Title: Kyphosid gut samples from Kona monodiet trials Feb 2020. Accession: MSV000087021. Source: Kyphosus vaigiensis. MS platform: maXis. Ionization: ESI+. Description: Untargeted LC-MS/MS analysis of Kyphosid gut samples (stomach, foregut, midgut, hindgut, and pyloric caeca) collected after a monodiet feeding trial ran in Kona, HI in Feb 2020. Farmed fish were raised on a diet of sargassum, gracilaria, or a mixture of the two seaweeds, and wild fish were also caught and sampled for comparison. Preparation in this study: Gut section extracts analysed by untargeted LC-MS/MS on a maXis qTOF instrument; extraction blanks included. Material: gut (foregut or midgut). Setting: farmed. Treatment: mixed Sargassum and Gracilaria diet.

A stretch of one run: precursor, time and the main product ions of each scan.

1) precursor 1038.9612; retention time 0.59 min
tall: 959.0035. medium: 158.9660	191.0782	207.0504	226.9528	242.9247	304.9919	362.9247	430.9166	677.0057	814.9585	948.9462	960.0040	961.0082.

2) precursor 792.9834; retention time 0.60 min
tall: 226.9516	316.8697	384.8571	452.8458. medium: 158.9638	174.9386	191.0775	242.9268	248.8819	300.8965	368.8807	436.8708	520.8268	588.8181.

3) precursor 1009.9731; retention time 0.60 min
tall: 191.0772	226.9522. medium: 90.9768	106.9495	122.9258	158.9642	174.9416	200.0413	207.0510	219.0851	242.9262	327.0511	736.7090	804.6977.

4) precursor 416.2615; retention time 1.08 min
tall: 285.1652	303.1769. medium: 86.0972	132.1011	152.0571	187.1084	275.1831	286.1632	304.1800	305.1719	319.1555	321.1873	322.1890. short: 224.0833.

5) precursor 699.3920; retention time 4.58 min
tall: 229.1183	229.1558	358.1617. medium: 201.1239	230.1582	359.1640	471.2482. short: 120.0807	215.1405	230.1237	243.1361	330.1648	342.2401	472.2456.

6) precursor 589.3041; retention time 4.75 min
tall: 343.1670. medium: 86.0952	104.1069	110.0719	120.0798	184.0751	229.1547	344.1712	466.2302	589.3058. short: 129.1040	201.1271	465.2275	552.3514.

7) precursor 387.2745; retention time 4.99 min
tall: 205.1323. medium: 178.1201	206.1343.

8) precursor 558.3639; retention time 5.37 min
tall: 558.3633. medium: 540.3539. short: 100.1101	144.1016	184.0745	215.1388	236.1499	305.2145	324.1215	538.3715	539.3757	541.3604	542.3633	556.3810.

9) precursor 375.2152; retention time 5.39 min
tall: 375.2151. medium: 373.2161. short: 120.0814	123.0777	131.0866	143.0859	357.2073.

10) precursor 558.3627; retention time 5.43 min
tall: 558.3636. medium: 538.3717	540.3527. short: 145.1040	164.9225	184.0765	236.1518	275.2367	305.2147	539.3784.

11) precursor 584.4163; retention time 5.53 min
tall: 566.4060. medium: 567.4084	584.4161. short: 236.1506	303.2708	331.2651	568.4130.

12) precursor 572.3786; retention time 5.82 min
tall: 572.3799. medium: 540.3563	541.3569. short: 136.0785	184.0731.
